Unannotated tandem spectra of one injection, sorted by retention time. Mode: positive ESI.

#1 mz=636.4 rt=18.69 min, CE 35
Mass rel_int
395.3 14
462.5 4
508.4 100
521.8 3
541.7 5
542.8 3
599.8 3
617.7 12
618.5 11

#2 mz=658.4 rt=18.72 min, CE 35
Mass rel_int
303.2 15
304.1 7
349.4 11
416.2 46
417.4 16
462.4 77
463.4 5
490.3 7
521.9 6
530.2 10
543.8 31
544.9 7
560.2 5
562.0 6
563.8 9
565.0 18
598.2 10
614.1 11
619.9 5
621.8 11
622.7 8
638.0 11
638.7 100
639.9 69
640.7 43
641.7 6
642.9 9
658.7 7

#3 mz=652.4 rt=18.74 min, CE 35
Mass rel_int
297.2 7
365.3 4
367.3 4
410.3 16
462.4 3
478.2 37
480.3 11
506.3 5
511.4 12
523.4 5
524.5 7
537.8 18
538.9 10
555.6 4
557.8 11
558.8 12
575.7 4
607.1 4
608.4 61
614.1 5
616.0 6
617.0 4
624.5 9
631.4 3
632.8 4
633.7 45
634.5 100
652.6 4

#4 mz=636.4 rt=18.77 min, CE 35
Mass rel_int
395.4 13
462.3 4
490.2 2
508.5 100
522.0 3
523.2 2
541.8 4
542.9 3
617.8 12
618.6 11

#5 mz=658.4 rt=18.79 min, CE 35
Mass rel_int
303.3 6
304.1 7
349.3 7
416.3 33
417.2 7
462.4 64
463.6 4
490.6 6
522.0 5
530.3 10
542.8 5
543.8 17
562.3 4
563.9 11
564.8 16
598.3 15
614.4 14
616.7 4
619.9 5
620.7 6
622.0 13
623.1 5
627.6 5
638.4 100
639.7 44
640.5 62
641.7 4
648.4 7

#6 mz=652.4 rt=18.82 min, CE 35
Mass rel_int
297.2 9
365.4 7
410.4 18
443.4 4
478.3 54
480.4 19
506.3 10
511.5 17
515.9 6
523.4 9
524.5 7
537.8 20
538.8 6
554.8 5
555.5 7
557.7 14
558.9 12
588.9 5
608.0 22
608.6 60
615.8 7
616.8 7
624.4 14
631.9 6
633.2 17
633.8 53
634.5 100
635.9 8

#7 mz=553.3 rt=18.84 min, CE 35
Mass rel_int
416.6 4
422.2 28
424.9 4
437.8 4
438.7 22
439.5 2
458.9 10
459.8 9
476.8 3
490.6 2
492.7 15
493.3 100
505.8 3
507.1 3
509.0 6
510.1 3
511.3 9
516.9 7
518.1 21
525.4 2
532.5 3
534.7 47
535.7 44
536.5 22
537.9 2
543.8 4
553.6 3

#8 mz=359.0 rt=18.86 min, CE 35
Mass rel_int
264.9 5
269.2 4
270.1 3
278.8 4
297.0 2
315.0 3
318.0 3
323.6 4
338.6 2
340.8 100
341.8 7
359.2 7

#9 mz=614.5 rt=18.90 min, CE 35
Mass rel_int
197.1 7
224.1 4
227.1 5
337.3 18
338.2 4
355.4 24
373.3 15
440.3 13
450.4 18
468.4 65
477.9 5
486.4 29
499.8 14
500.9 7
519.8 19
520.9 12
537.8 5
554.3 4
569.8 5
572.9 4
575.9 6
577.9 9
593.9 6
595.7 68
596.6 100
597.6 6
604.9 10
614.6 5

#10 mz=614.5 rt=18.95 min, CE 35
Mass rel_int
197.1 7
242.2 5
327.3 5
337.3 15
338.2 6
355.2 25
373.4 22
440.4 14
450.2 24
468.3 100
477.7 6
486.4 44
499.9 12
500.8 6
519.9 24
520.8 14
554.3 6
555.3 8
556.5 5
569.8 5
576.1 7
578.1 17
584.0 7
593.6 6
595.8 84
596.7 80
605.1 7
614.8 10

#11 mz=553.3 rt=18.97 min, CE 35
Mass rel_int
417.0 4
422.3 35
424.9 2
438.4 20
439.2 3
440.1 2
457.0 3
458.9 15
459.9 7
476.7 5
477.8 2
490.2 2
493.2 100
506.6 2
509.1 3
510.2 3
511.2 5
511.9 5
517.0 7
518.2 29
532.7 4
534.3 14
535.0 45
535.8 25
536.4 24
543.9 5

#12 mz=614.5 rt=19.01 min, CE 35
Mass rel_int
197.3 4
224.3 8
242.2 6
260.3 4
337.3 16
338.3 4
355.2 26
373.3 22
440.4 26
450.5 10
468.4 75
486.4 41
499.7 18
519.7 23
520.9 15
554.3 7
569.0 4
570.1 8
576.1 9
577.9 8
578.7 5
593.7 5
594.6 4
595.6 59
596.5 100
597.8 5
605.6 7
614.7 6

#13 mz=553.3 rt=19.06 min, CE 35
Mass rel_int
422.2 28
424.9 3
438.3 15
439.1 7
458.7 11
459.9 10
468.6 2
476.6 4
493.3 100
501.5 2
507.0 2
508.4 4
509.4 5
510.3 2
511.4 6
514.6 3
516.9 7
518.2 18
527.8 3
532.7 4
534.1 5
534.8 38
535.7 18
536.3 33
544.3 2
553.0 5

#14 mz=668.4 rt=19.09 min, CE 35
Mass rel_int
409.3 13
426.3 11
427.3 8
495.2 12
496.4 24
522.2 6
538.4 5
539.4 6
540.5 5
553.8 38
554.5 20
571.6 8
572.9 6
573.9 18
574.8 18
591.9 5
605.9 6
623.3 20
624.4 65
629.2 5
631.9 14
633.0 7
647.6 8
648.7 9
649.7 100
650.6 92
651.5 9
656.1 9

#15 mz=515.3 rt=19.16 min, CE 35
Mass rel_int
158.1 7
175.0 45
214.1 5
225.3 11
242.1 37
257.1 59
271.1 9
274.2 19
323.2 4
324.4 6
341.1 19
367.2 8
368.3 9
382.2 10
385.2 13
400.8 6
402.2 5
420.6 16
421.8 8
463.3 7
471.4 4
473.3 6
479.0 4
480.3 48
481.3 59
496.9 62
497.7 23
498.4 100

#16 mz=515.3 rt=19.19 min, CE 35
Mass rel_int
158.2 7
175.1 35
208.2 4
214.2 6
224.5 5
225.2 10
242.0 33
257.1 49
271.1 6
274.2 12
324.2 5
325.3 5
341.3 10
367.2 9
368.3 9
385.2 10
401.0 5
402.2 6
420.7 12
421.9 9
463.4 6
473.3 6
480.3 42
481.3 55
496.3 10
497.2 45
498.3 100
506.0 4

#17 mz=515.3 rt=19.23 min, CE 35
Mass rel_int
158.1 11
175.1 50
208.0 5
214.1 8
225.2 7
242.2 39
256.4 9
257.2 54
271.4 6
274.2 18
324.2 5
341.2 19
367.2 10
368.3 12
382.2 5
385.1 12
400.7 5
402.4 9
420.7 15
421.9 12
470.6 7
473.4 8
479.3 6
480.4 44
481.3 59
496.9 60
497.7 39
498.4 100

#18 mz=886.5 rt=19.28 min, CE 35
Mass rel_int
558.4 45
635.4 20
636.5 18
672.4 18
750.8 33
771.8 100
772.8 12
789.4 10
791.8 28
792.7 22
826.5 19
827.6 10
829.1 19
839.6 13
842.4 14
843.6 13
847.7 16
850.2 28
856.5 13
858.1 13
863.1 13
864.7 13
866.7 17
867.6 71
868.6 83
869.4 24
870.7 15
871.8 11

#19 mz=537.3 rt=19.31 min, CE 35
Mass rel_int
381.2 21
423.0 2
442.8 4
443.9 2
477.2 48
478.2 2
518.6 13
519.4 100
528.0 2

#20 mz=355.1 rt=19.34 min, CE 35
Mass rel_int
224.1 3
260.9 3
267.1 100
278.8 2
285.0 11
336.9 56
337.9 6
338.9 5
354.9 6

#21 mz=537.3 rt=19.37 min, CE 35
Mass rel_int
381.2 20
422.9 2
442.8 5
476.6 5
477.3 44
478.2 2
500.8 3
518.7 25
519.5 100

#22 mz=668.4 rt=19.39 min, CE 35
Mass rel_int
409.2 20
426.4 9
437.3 5
495.5 5
496.5 8
522.5 5
523.5 5
531.9 7
539.4 5
540.3 5
553.6 15
554.2 20
554.9 12
573.7 18
574.8 18
610.7 7
622.7 6
623.9 31
624.5 45
629.8 5
631.9 10
632.8 7
640.5 6
647.6 6
649.0 9
649.8 60
650.6 100
668.6 7

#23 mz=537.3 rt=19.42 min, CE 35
Mass rel_int
381.3 20
406.3 2
422.9 3
442.8 6
443.9 3
477.3 47
500.8 2
518.8 24
519.4 100
520.5 6
528.0 2

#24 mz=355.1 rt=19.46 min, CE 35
Mass rel_int
224.1 4
260.9 4
266.9 100
268.9 2
284.9 14
310.7 3
336.1 7
336.9 54
337.6 18
338.8 3
355.0 4

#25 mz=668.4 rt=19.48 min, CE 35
Mass rel_int
409.3 17
426.2 8
427.3 10
436.8 6
495.3 7
496.3 17
522.3 4
525.0 4
531.7 4
540.3 7
553.2 6
554.1 45
573.8 16
574.8 12
607.8 4
621.9 7
623.3 19
624.3 65
626.9 5
630.0 6
631.7 10
632.6 12
637.5 5
648.4 8
649.6 59
650.5 100
651.5 6
653.0 5

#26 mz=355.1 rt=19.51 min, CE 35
Mass rel_int
224.1 4
241.0 2
260.8 5
267.0 100
269.0 2
284.7 9
285.3 3
327.0 2
336.3 10
337.0 64
338.0 4
339.1 4
354.9 4

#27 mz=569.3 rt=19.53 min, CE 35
Mass rel_int
328.0 4
433.0 3
454.8 15
472.6 4
473.7 2
474.9 13
475.8 8
491.3 3
494.4 3
508.3 12
509.2 100
520.9 2
524.2 4
525.1 7
526.1 2
531.0 4
532.0 2
533.0 8
534.3 3
538.3 2
548.7 3
550.9 62
551.8 27
552.6 5
560.6 2

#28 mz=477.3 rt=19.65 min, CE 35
Mass rel_int
236.2 16
237.3 4
247.1 15
335.3 4
341.0 5
346.1 3
347.2 10
363.1 12
364.2 6
380.4 4
382.9 29
384.0 11
400.6 3
406.4 17
413.7 3
418.6 5
433.1 7
434.1 9
436.1 3
441.0 10
442.2 21
449.7 5
455.5 5
456.8 5
458.2 10
459.0 100
460.0 29
468.1 4

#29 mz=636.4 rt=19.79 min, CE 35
Mass rel_int
377.4 2
395.2 13
462.5 4
490.2 2
508.4 100
521.9 4
522.8 2
541.7 5
542.8 3
599.8 4
617.3 5
618.0 17
618.9 10

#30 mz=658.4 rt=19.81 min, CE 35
Mass rel_int
303.2 8
349.2 8
416.3 23
417.4 5
462.4 47
490.4 6
530.5 6
543.8 27
544.8 12
563.8 9
564.7 15
586.5 6
598.1 17
613.0 4
614.5 17
620.4 4
621.6 7
622.7 14
630.0 7
631.9 6
637.4 6
638.5 100
639.9 69
640.7 45
641.6 11
649.0 8
650.1 8
658.6 6

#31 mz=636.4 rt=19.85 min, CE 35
Mass rel_int
394.7 3
395.4 13
462.3 3
490.2 2
508.4 100
522.0 4
541.6 4
542.3 3
543.0 3
592.0 3
599.8 3
617.6 14
618.5 16

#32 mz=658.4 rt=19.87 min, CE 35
Mass rel_int
303.1 7
304.1 6
349.3 6
416.3 31
417.3 7
462.4 57
490.5 5
530.3 8
543.7 21
544.8 7
564.0 14
565.0 16
595.9 7
597.0 5
598.2 11
600.1 4
611.8 6
613.1 7
613.8 10
614.6 10
620.2 9
621.8 15
622.7 9
637.8 11
638.5 100
640.0 76
640.8 62
649.0 6

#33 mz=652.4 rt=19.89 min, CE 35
Mass rel_int
297.0 8
410.4 19
478.3 30
480.4 13
506.2 8
511.3 10
515.8 4
516.8 5
523.3 5
524.4 6
537.8 15
538.7 8
556.9 4
558.2 8
559.0 7
605.7 5
607.8 8
608.5 37
610.6 7
616.0 9
617.2 5
624.5 10
631.9 7
633.7 51
634.5 100
635.3 12
642.7 6
652.5 7

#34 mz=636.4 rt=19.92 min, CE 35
Mass rel_int
395.3 12
462.6 4
490.2 3
508.3 100
521.8 5
541.8 5
592.3 2
600.2 3
617.4 6
618.0 17
618.9 9

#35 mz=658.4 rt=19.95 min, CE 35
Mass rel_int
303.2 8
304.3 5
349.3 10
416.3 45
417.2 8
462.4 61
522.0 6
530.3 10
543.7 34
544.9 12
560.7 7
562.5 5
563.8 13
564.8 20
595.5 9
598.2 16
613.9 7
614.6 14
620.1 6
621.9 11
622.6 8
623.6 6
638.5 100
639.6 41
640.2 74
641.0 32
641.7 5
658.8 8

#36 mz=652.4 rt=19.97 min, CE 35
Mass rel_int
297.2 7
410.3 13
478.4 21
479.9 4
480.6 9
506.4 8
511.4 9
523.2 5
524.3 4
537.8 23
538.8 7
557.7 12
558.8 11
566.9 3
592.5 8
607.5 5
608.5 52
609.7 3
613.8 4
616.1 9
617.3 6
622.3 5
624.1 10
632.0 5
633.7 38
634.5 100
635.7 4
643.0 8

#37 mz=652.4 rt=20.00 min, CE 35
Mass rel_int
297.2 5
365.2 6
410.2 15
462.3 4
478.2 26
480.3 10
505.8 4
506.4 12
511.4 8
515.9 5
523.6 8
524.4 7
537.7 19
538.8 10
557.8 14
559.0 15
592.3 4
608.4 47
615.7 9
616.8 6
621.8 5
623.9 5
624.7 11
632.0 6
633.7 59
634.5 100
635.6 7
652.7 6

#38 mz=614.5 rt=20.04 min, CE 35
Mass rel_int
197.2 7
224.2 5
227.1 4
337.3 21
338.3 4
355.2 17
373.4 18
440.4 10
450.4 15
468.3 49
486.4 39
499.9 8
519.9 17
520.9 10
552.3 5
554.9 12
569.8 5
571.1 6
571.8 4
576.6 5
577.7 9
584.5 4
587.7 4
594.1 6
595.7 46
596.5 100
597.7 7
614.6 4

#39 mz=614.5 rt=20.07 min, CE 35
Mass rel_int
197.2 8
260.2 5
337.4 17
355.3 26
373.3 14
440.4 5
450.3 18
468.4 87
486.3 41
499.9 24
500.8 7
517.8 7
519.8 16
520.9 19
551.1 9
554.5 12
569.7 7
571.0 8
576.1 5
577.6 6
578.2 10
578.8 5
584.1 5
594.1 6
595.7 72
596.5 100
597.3 11
605.1 11

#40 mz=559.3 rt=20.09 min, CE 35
Mass rel_int
219.1 3
303.2 3
428.1 3
440.3 12
444.9 5
464.8 8
465.7 6
479.2 8
481.5 2
482.5 3
499.3 100
500.2 2
515.1 3
515.9 2
517.4 9
522.9 8
524.1 5
539.1 7
540.1 6
541.0 32
542.0 20
551.1 2

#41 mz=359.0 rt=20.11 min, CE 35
Mass rel_int
265.0 5
269.1 2
270.1 2
279.0 4
301.0 3
314.6 3
315.3 3
316.3 2
317.8 2
322.6 2
323.3 3
324.2 2
329.9 3
331.0 2
338.9 6
340.9 100
341.9 6
358.8 13

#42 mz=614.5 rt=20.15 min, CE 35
Mass rel_int
197.1 8
224.1 7
337.2 8
355.2 31
373.3 17
440.4 21
450.4 11
468.4 76
486.4 33
499.9 16
517.0 6
518.0 5
520.0 21
520.9 15
554.1 8
554.8 8
567.8 6
570.0 8
572.7 8
575.9 9
577.6 11
578.4 8
595.0 11
595.8 68
596.6 100
597.5 15
604.0 5
604.9 7

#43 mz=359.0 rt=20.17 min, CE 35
Mass rel_int
264.9 9
270.1 3
312.5 3
315.3 2
317.0 3
318.0 3
322.9 2
324.0 2
327.1 2
339.0 4
340.9 100
342.0 5
358.7 7

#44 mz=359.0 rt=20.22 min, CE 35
Mass rel_int
227.0 2
256.8 3
264.6 5
270.0 4
278.9 2
314.9 8
316.9 3
317.9 4
323.1 4
324.0 2
328.9 3
331.0 3
338.9 4
340.9 100
341.9 9
358.8 13

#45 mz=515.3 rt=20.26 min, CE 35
Mass rel_int
158.1 7
175.1 52
224.7 6
225.3 7
242.1 36
257.2 69
271.2 8
274.3 16
341.1 20
367.3 9
368.3 12
382.4 6
385.2 16
401.0 8
402.1 8
420.6 10
421.8 11
463.4 9
471.1 9
473.4 7
479.0 10
480.2 42
481.4 58
494.9 6
496.8 71
497.7 44
498.4 100
515.0 7

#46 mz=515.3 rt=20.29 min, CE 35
Mass rel_int
158.2 7
175.1 39
225.1 8
242.1 30
257.2 54
271.3 7
274.2 15
340.4 5
341.2 17
367.3 9
368.1 7
382.3 10
385.3 9
402.2 8
420.3 4
420.9 8
421.9 8
463.3 7
469.5 5
470.6 4
471.8 5
473.2 6
479.8 12
480.4 31
481.3 54
496.1 7
497.1 81
498.3 100

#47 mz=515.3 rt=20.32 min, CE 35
Mass rel_int
158.1 8
175.1 32
214.0 4
224.4 3
225.1 8
242.1 30
257.1 48
271.3 7
274.2 10
341.1 13
367.3 6
368.3 6
382.3 6
384.6 5
385.3 4
400.9 6
402.2 7
420.8 11
422.0 7
463.1 3
469.1 4
473.4 6
478.9 4
480.3 26
481.3 39
496.1 5
497.0 55
498.2 100

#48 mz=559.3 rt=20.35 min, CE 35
Mass rel_int
219.1 3
258.2 2
303.1 2
423.0 3
428.2 3
440.4 13
444.8 7
446.0 3
464.9 10
465.8 5
479.3 6
481.2 3
482.2 3
487.5 2
499.3 100
515.0 2
516.1 3
517.4 10
520.9 3
522.8 8
524.1 4
539.6 4
540.8 33
541.8 23
542.7 3
550.8 2

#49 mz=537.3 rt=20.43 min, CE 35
Mass rel_int
381.3 18
423.2 3
442.9 6
476.7 8
477.4 36
493.2 3
500.9 3
518.0 4
519.3 100
520.5 6

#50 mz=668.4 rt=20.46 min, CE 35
Mass rel_int
383.2 7
409.2 18
426.3 7
427.3 6
437.0 6
478.1 5
496.3 14
533.0 5
553.5 17
554.3 34
555.0 7
572.9 5
574.1 13
574.8 13
608.8 8
622.0 8
623.4 23
624.5 57
631.4 5
632.2 12
633.3 5
646.9 6
647.9 7
648.9 11
649.8 100
650.6 67
651.4 11
658.7 8

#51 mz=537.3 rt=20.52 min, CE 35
Mass rel_int
381.2 14
422.7 2
442.9 4
476.1 3
477.3 43
500.8 3
518.4 12
519.3 100
527.8 4

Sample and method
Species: Homo sapiens
Mass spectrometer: Thermo LTQ XL
Treatment: exercise on treadmill
Method: gel loaded with 175ug_Peptide
Fraction: gel slice 5
Material: sweat
Sample: chromatography: Reversed phase; Easy-Spray PepMap 50µm x 150µm, 100Å, 2µm
Dataset: The in-gel proteomic characterization of exercise-induced sweat - (part III)
Repository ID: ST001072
